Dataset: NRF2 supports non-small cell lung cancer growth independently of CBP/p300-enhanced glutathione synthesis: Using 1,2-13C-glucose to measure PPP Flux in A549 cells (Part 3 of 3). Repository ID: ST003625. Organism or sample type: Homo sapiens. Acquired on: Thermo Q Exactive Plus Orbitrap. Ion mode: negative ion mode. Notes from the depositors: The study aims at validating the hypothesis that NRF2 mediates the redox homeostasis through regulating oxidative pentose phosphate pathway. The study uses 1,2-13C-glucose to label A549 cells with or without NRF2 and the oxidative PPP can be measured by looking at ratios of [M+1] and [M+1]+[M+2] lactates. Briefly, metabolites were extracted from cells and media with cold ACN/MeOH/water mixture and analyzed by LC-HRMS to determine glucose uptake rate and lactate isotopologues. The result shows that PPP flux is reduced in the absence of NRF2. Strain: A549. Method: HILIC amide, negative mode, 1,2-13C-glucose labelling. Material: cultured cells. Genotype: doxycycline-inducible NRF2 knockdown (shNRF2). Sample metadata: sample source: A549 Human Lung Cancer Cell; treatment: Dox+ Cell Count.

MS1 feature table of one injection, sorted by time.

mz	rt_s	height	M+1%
174.996	101	8.8e5	-
200.016	101	6.7e5	-
249.100	101	3.4e5	-
181.014	101	4.8e5	-
135.970	101	9.2e5	-
147.976	101	3.1e5	-
137.986	102	8.6e5	-
202.023	102	6.2e5	-
119.034	102	3.2e5	-
116.933	102	2.6e6	-
202.108	102	3.6e5	-
110.035	102	3.0e5	-
316.035	103	3.8e5	-
101.023	103	3.6e5	-
94.980	103	2.0e6	-
127.000	103	6.1e5	-
117.928	103	1.1e6	-
125.899	103	3.2e5	-
200.129	104	3.9e6	11
117.928	104	1.1e6	-
123.901	104	1.0e6	-
125.899	105	4.1e5	-
168.066	105	6.4e5	12
272.883	105	3.2e5	-
61.017	106	4.9e6	-
117.928	106	1.4e6	-
192.066	107	1.2e6	-
119.034	107	3.0e5	-
179.958	107	7.2e5	-
132.867	107	3.8e5	-
117.928	107	1.6e6	-
135.970	107	9.6e5	-
248.847	107	3.7e5	-
116.933	108	2.3e6	-
134.894	108	1.7e6	-
158.938	108	8.5e5	-
88.011	108	4.8e5	-
84.950	108	3.8e5	-
112.987	108	3.5e5	-
203.026	109	2.6e6	-
114.933	109	7.8e5	-
118.926	109	4.6e5	-
125.899	109	3.6e5	-
134.894	109	2.2e6	-
136.891	109	6.6e5	-
189.943	109	5.0e5	-
115.003	109	3.5e5	-
98.023	110	8.0e5	12
236.953	111	8.4e5	-
207.988	111	4.2e5	-
125.899	111	3.3e5	-
402.081	111	3.2e5	-
192.911	111	3.2e5	-
195.905	112	7.5e5	10
216.853	112	6.1e5	-
401.078	112	1.2e6	-
123.901	112	1.1e6	-
172.021	112	7.8e5	-
65.013	112	2.5e6	-
144.044	112	1.4e6	-
287.961	112	8.8e5	13
79.956	112	4.1e5	-
109.040	112	3.6e5	-
249.100	112	3.6e5	-
158.911	113	1.5e6	-
429.073	113	3.1e5	-
248.962	113	6.1e5	-
238.913	113	8.9e5	-
99.008	113	4.8e5	-
125.899	113	4.4e5	-
61.017	114	4.7e6	-
61.987	114	2.8e6	-
248.848	115	3.5e5	-
457.165	115	1.0e6	30
79.956	116	4.4e5	-
61.987	116	2.8e6	-
421.239	117	6.0e5	-
61.017	117	4.5e6	-
161.935	117	7.6e5	14
481.223	117	2.9e5	35
420.235	118	2.6e6	-
159.938	118	1.5e6	-
116.933	118	2.2e6	-
144.044	118	6.8e5	-
624.354	118	3.2e5	-
470.248	118	3.2e5	-
65.013	118	2.9e6	-
160.911	118	1.3e6	-
125.899	118	4.9e5	-
158.081	118	3.3e5	-
233.103	119	1.5e6	12
61.987	119	2.7e6	-
248.845	119	3.3e5	-
144.044	120	7.1e5	-
195.078	120	4.0e5	-
105.016	120	4.7e5	-
523.245	120	3.4e5	-
61.987	121	2.7e6	-
90.045	122	4.4e5	-
90.021	122	3.3e5	-
